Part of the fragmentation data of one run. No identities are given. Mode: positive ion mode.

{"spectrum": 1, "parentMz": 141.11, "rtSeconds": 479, "peakList": [[58.0663,0.05],[71.0615,0.05],[85.0770,0.28],[98.0722,0.15],[98.9762,0.08],[112.0876,0.50],[113.0910,0.03],[116.9866,0.09],[119.0196,0.04],[134.9970,0.08],[141.1140,1.00]]}

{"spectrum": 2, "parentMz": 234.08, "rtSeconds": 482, "peakList": [[88.0224,0.05],[112.0741,0.15],[144.9934,0.61],[155.0712,0.02],[173.0817,0.05],[210.8990,0.02],[217.1075,0.22],[234.0776,1.00]]}

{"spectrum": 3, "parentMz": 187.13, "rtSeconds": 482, "peakList": [[83.0864,0.08],[88.0224,0.72],[104.9930,0.21],[105.0489,0.04],[142.0688,0.05],[187.1270,1.00]]}

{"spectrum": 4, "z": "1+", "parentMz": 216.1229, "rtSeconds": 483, "peakList": [[70.0661,0.02],[72.0817,0.02],[74.0974,0.04],[81.0708,0.17],[89.0605,0.01],[98.0973,0.27],[111.0447,0.03],[116.0535,0.01],[130.0502,0.01],[142.0504,0.01],[155.0708,0.06],[157.0263,0.03],[160.0612,0.07],[173.0814,0.08],[199.0969,0.01],[216.1237,1.00]]}

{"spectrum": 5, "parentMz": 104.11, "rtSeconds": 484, "peakList": [[58.0662,0.28],[60.0819,0.13],[86.0608,0.01],[104.1077,1.00]]}

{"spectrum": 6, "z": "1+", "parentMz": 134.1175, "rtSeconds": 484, "peakList": [[58.0662,0.04],[72.0818,0.24],[90.0922,0.09],[98.0973,1.00],[99.1005,0.05],[116.0888,0.06],[116.1077,0.36],[134.1181,0.72]]}

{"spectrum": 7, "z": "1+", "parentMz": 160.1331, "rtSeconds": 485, "peakList": [[70.0662,0.04],[72.0453,0.01],[72.0817,0.02],[74.0609,0.01],[100.0768,0.01],[114.0920,0.09],[118.9678,0.02],[133.0658,0.01],[142.0869,0.03],[142.1232,0.11],[154.9652,0.01],[160.1338,1.00]]}

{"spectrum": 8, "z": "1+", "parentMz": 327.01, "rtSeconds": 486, "peakList": [[98.9850,1.00],[174.9927,0.55],[251.0006,0.20]]}

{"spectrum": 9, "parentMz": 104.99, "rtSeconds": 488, "peakList": [[58.0663,0.80],[60.0819,1.00],[70.0663,0.11],[86.0610,0.05],[88.0766,0.23]]}

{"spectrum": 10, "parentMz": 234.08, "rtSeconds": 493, "peakList": [[88.0223,0.04],[112.0740,0.16],[144.9935,0.68],[173.0816,0.05],[217.1078,0.19],[234.0777,1.00]]}

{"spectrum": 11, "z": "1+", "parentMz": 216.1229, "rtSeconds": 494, "peakList": [[72.0817,0.01],[74.0975,0.03],[81.0708,0.20],[98.0973,0.25],[111.0450,0.02],[142.0502,0.01],[155.0710,0.04],[160.0607,0.06],[173.0815,0.06],[199.0966,0.01],[216.1237,1.00]]}

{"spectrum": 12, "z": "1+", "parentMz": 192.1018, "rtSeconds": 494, "peakList": [[59.0501,0.02],[98.0607,0.01],[101.0605,0.02],[107.0499,0.06],[117.0702,0.01],[121.0292,0.01],[133.0653,0.21],[134.0686,0.02],[145.0653,0.15],[145.1004,0.01],[147.0810,0.06],[157.0655,0.05],[161.0837,0.02],[162.0918,0.11],[174.0920,0.09],[175.0761,0.04],[175.0951,0.01],[192.1025,1.00]]}

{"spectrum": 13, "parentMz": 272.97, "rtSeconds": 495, "peakList": [[116.0718,0.09],[173.0925,0.14],[272.9710,1.00]]}

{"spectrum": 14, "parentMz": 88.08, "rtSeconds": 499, "peakList": [[70.0661,0.26],[72.0454,0.07],[72.0818,0.12],[88.0765,1.00]]}

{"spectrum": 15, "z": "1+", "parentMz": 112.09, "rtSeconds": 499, "peakList": [[70.0410,0.04],[70.0661,0.31],[95.0612,1.00],[96.0646,0.03],[112.0876,0.05]]}

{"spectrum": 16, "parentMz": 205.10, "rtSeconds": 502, "peakList": [[116.0535,0.03],[142.0355,0.20],[144.0814,0.04],[146.0606,0.20],[149.0239,0.16],[159.0923,0.04],[160.0461,0.04],[163.9690,0.18],[181.9796,0.13],[188.0713,1.00],[189.0746,0.07]]}

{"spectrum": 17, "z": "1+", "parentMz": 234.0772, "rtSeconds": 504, "peakList": [[112.0740,0.16],[144.9935,0.68],[173.0818,0.04],[217.1079,0.11],[234.0778,1.00]]}

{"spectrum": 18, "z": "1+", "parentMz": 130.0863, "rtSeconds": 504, "peakList": [[70.0661,0.16],[84.0817,1.00],[85.0848,0.04],[87.0674,0.04],[112.0876,0.04],[130.0869,0.62]]}

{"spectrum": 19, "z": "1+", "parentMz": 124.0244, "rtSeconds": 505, "peakList": [[101.0091,0.11],[111.0213,0.09],[119.0196,1.00],[120.0202,0.08]]}

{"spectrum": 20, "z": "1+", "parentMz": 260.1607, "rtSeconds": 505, "peakList": [[83.0615,0.05],[84.0453,0.06],[86.0973,0.47],[101.0716,0.07],[129.0665,0.06],[130.0502,0.16],[131.1182,0.03],[132.1025,0.18],[147.0769,1.00],[197.1292,0.17],[242.1507,0.54],[243.1344,0.47],[260.1615,0.57]]}

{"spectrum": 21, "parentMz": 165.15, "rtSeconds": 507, "peakList": [[88.1068,0.24],[101.0090,0.05],[119.0196,0.30],[120.0203,0.03],[124.0248,0.08],[137.0300,0.10],[142.0354,1.00],[143.0366,0.15],[148.1274,0.23],[160.0460,0.19]]}

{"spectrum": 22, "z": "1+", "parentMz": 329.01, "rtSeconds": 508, "peakList": [[98.9850,1.00],[104.9931,0.10],[174.9929,0.40],[176.9897,0.17],[247.0048,0.09],[251.0004,0.07],[252.9982,0.15]]}

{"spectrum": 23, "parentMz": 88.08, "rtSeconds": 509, "peakList": [[70.0661,0.23],[71.0694,0.01],[72.0454,0.08],[72.0818,0.21],[88.0766,1.00]]}

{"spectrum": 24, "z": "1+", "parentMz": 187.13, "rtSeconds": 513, "peakList": [[83.0864,0.13],[88.0225,0.83],[104.9931,0.33],[142.0691,0.05],[146.0606,0.17],[187.1268,1.00]]}

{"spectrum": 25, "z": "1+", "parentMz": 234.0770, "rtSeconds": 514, "peakList": [[88.0224,0.02],[112.0741,0.14],[144.9934,0.69],[173.0811,0.02],[191.9829,0.04],[217.1078,0.12],[234.0778,1.00]]}

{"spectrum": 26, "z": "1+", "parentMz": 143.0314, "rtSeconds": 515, "peakList": [[72.0816,0.05],[90.0958,0.04],[101.0095,0.08],[101.9507,0.05],[102.1302,0.05],[102.9690,0.30],[113.0909,0.09],[119.0196,1.00],[120.0206,0.27],[120.9793,0.43],[121.0169,0.09],[123.0347,0.04],[125.0967,0.05],[137.0013,0.07],[137.0299,0.29],[138.9900,0.23],[143.0316,0.31]]}

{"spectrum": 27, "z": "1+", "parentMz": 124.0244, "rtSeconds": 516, "peakList": [[101.0090,0.14],[111.0211,0.07],[119.0195,1.00],[120.0203,0.09]]}

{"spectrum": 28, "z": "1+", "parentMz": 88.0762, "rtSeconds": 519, "peakList": [[70.0661,0.24],[71.0694,0.01],[72.0453,0.06],[72.0818,0.15],[88.0765,1.00]]}

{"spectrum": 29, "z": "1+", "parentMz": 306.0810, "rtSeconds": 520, "peakList": [[174.0393,1.00],[219.1751,0.21],[261.0313,0.06],[306.0818,0.76]]}

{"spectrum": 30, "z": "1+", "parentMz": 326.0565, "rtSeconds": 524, "peakList": [[58.0662,0.11],[76.0767,1.00],[98.9850,0.30],[174.9927,0.19],[251.0006,0.08]]}

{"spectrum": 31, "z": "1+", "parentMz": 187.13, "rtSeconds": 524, "peakList": [[83.0864,0.10],[88.0224,0.89],[104.9931,0.35],[105.0488,0.04],[142.0688,0.06],[187.1269,1.00]]}

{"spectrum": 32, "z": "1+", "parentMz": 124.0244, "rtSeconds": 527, "peakList": [[101.0091,0.12],[111.0212,0.05],[119.0196,1.00],[120.0203,0.08]]}

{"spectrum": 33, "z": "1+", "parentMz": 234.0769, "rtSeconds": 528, "peakList": [[112.0739,0.18],[144.9935,0.70],[217.1076,0.14],[234.0780,1.00]]}

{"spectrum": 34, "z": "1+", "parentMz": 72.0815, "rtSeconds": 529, "peakList": [[53.0397,0.03],[55.0554,0.74],[56.0506,0.04],[57.0584,0.20],[72.0818,1.00]]}

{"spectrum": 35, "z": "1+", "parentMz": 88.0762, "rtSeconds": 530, "peakList": [[70.0662,0.23],[71.0696,0.01],[72.0454,0.07],[72.0818,0.24],[88.0766,1.00]]}

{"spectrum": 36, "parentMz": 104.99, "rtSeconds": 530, "peakList": [[58.0663,0.64],[58.9886,0.05],[60.0454,0.35],[60.0819,1.00],[70.0662,0.60],[81.0957,0.06],[86.0616,0.08],[88.0765,0.84]]}

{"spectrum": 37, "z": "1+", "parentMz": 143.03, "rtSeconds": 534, "peakList": [[61.0410,0.04],[83.0865,0.04],[85.0654,0.05],[101.0094,0.14],[101.9508,0.23],[102.9692,0.29],[113.0912,0.06],[118.9823,0.03],[119.0197,1.00],[119.9613,0.06],[120.0204,0.24],[120.9796,0.35],[121.0171,0.07],[125.0717,0.04],[136.9932,0.04],[137.0304,0.31],[137.9716,0.12],[138.0312,0.05],[138.9899,0.38],[143.0333,0.19]]}

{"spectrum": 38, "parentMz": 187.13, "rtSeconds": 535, "peakList": [[83.0865,0.11],[88.0225,0.73],[104.9931,0.41],[105.0488,0.04],[142.0687,0.04],[187.1270,1.00]]}

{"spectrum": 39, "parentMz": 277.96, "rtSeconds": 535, "peakList": [[57.0710,0.03],[104.9931,1.00],[149.0240,0.31],[157.0503,0.11],[238.0377,0.07],[256.0485,0.14]]}

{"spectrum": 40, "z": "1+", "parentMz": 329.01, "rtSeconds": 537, "peakList": [[98.9850,1.00],[104.9932,0.10],[174.9928,0.35],[176.9902,0.16],[247.0052,0.13],[251.0014,0.06],[252.9990,0.14],[329.0074,0.04]]}

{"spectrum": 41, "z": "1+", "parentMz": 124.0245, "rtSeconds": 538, "peakList": [[101.0091,0.11],[111.0216,0.04],[119.0196,1.00],[120.0204,0.09]]}

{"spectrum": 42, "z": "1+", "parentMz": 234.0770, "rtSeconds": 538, "peakList": [[88.0225,0.03],[112.0743,0.14],[144.9936,0.66],[173.0821,0.04],[217.1075,0.17],[234.0781,1.00]]}

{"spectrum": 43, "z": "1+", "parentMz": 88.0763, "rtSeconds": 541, "peakList": [[70.0662,0.25],[72.0454,0.07],[72.0818,0.32],[88.0766,1.00]]}

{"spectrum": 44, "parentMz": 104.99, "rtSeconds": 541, "peakList": [[58.0662,0.45],[60.0456,0.04],[60.0819,0.40],[63.0344,0.03],[70.0662,0.70],[86.0611,0.04],[88.0766,1.00]]}

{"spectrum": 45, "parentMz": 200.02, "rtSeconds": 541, "peakList": [[74.0975,0.40],[98.9762,0.43],[100.0765,0.11],[116.9731,0.17],[116.9866,0.51],[118.9683,0.10],[131.9960,0.12],[133.9912,0.05],[134.9971,0.44],[140.0025,0.04],[152.9700,0.07],[153.0077,0.05],[157.9754,0.34],[158.0131,0.08],[158.9721,0.06],[159.9708,0.16],[175.9622,0.04],[175.9859,1.00],[176.9854,0.13],[177.0051,0.11],[177.9813,0.54],[195.0183,0.04]]}

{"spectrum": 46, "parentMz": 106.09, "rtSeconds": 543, "peakList": [[58.0662,0.10],[70.0662,0.66],[88.0766,0.96],[106.0871,1.00]]}

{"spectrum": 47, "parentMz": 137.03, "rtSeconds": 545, "peakList": [[55.0190,0.80],[65.0066,0.52],[73.0294,1.00],[119.0168,0.58],[137.0264,0.21]]}

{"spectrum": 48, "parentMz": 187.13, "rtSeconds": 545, "peakList": [[83.0863,0.09],[88.0225,0.73],[104.9931,0.51],[105.0485,0.04],[142.0690,0.03],[187.1270,1.00]]}

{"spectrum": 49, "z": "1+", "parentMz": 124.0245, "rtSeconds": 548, "peakList": [[101.0092,0.11],[111.0214,0.05],[119.0196,1.00],[120.0205,0.11]]}

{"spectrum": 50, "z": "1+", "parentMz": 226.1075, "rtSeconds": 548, "peakList": [[60.0455,1.00],[90.0559,0.12],[107.0498,0.04],[114.9622,0.04],[142.0353,0.07],[160.9877,0.04],[161.0301,0.04],[162.0060,0.04],[179.0403,0.04],[190.0871,0.04],[226.1087,0.40]]}

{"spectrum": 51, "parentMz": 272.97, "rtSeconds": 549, "peakList": [[64.0761,0.04],[98.9766,0.05],[116.9867,0.10],[130.1473,0.04],[132.9627,0.05],[134.9971,0.04],[155.0819,0.06],[231.0328,0.05],[236.8414,0.04],[272.9705,1.00]]}

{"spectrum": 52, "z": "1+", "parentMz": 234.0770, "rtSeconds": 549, "peakList": [[88.0224,0.06],[112.0739,0.18],[144.9936,0.69],[173.0813,0.05],[217.1080,0.22],[234.0779,1.00]]}

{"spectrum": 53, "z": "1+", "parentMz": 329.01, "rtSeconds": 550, "peakList": [[98.9850,1.00],[104.9932,0.09],[174.9929,0.36],[176.9897,0.16],[247.0052,0.09],[251.0006,0.08],[252.9985,0.12],[329.0070,0.04]]}

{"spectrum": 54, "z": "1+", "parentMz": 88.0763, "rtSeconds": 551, "peakList": [[70.0662,0.26],[72.0454,0.08],[72.0818,0.38],[88.0766,1.00]]}

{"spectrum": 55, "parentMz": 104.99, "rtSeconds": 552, "peakList": [[58.0663,0.08],[60.0819,0.08],[70.0662,0.69],[88.0766,1.00]]}

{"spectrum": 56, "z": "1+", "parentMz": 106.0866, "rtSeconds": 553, "peakList": [[58.0662,0.08],[70.0662,0.69],[88.0766,1.00],[106.0870,0.98]]}

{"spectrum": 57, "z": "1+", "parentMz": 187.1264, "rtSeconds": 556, "peakList": [[83.0865,0.12],[88.0225,0.79],[104.9931,0.50],[142.0693,0.06],[187.1270,1.00]]}

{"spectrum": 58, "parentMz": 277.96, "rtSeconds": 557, "peakList": [[57.0709,0.04],[104.9931,1.00],[149.0240,0.27],[157.0501,0.15]]}

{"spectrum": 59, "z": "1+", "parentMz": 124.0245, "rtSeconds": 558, "peakList": [[101.0092,0.13],[111.0213,0.08],[119.0197,1.00],[120.0204,0.09]]}

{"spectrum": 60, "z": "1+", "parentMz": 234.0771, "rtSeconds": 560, "peakList": [[88.0224,0.04],[112.0741,0.18],[144.9936,0.70],[173.0815,0.03],[217.1081,0.16],[234.0780,1.00]]}

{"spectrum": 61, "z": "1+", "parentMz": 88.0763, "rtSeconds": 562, "peakList": [[70.0662,0.24],[72.0455,0.07],[72.0818,0.36],[88.0766,1.00]]}

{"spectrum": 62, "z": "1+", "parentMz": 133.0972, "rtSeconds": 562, "peakList": [[56.0506,0.07],[60.0455,0.06],[74.0611,1.00],[88.0225,0.03],[88.0766,0.03],[133.0975,0.13]]}

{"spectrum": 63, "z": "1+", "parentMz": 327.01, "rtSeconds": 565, "peakList": [[98.9850,1.00],[174.9928,0.50],[251.0012,0.22],[327.0079,0.04]]}

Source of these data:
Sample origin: Avena barbata
Acquired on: Q Exactive
Preparation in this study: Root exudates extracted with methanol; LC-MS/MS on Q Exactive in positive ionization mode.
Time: 3 weeks
Extract: methanol
Setting: hydroponic culture
Method: positive mode, MS/MS, Q Exactive
Material: root exudate
Project: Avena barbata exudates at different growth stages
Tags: Plant exudates, LCMS, Avena
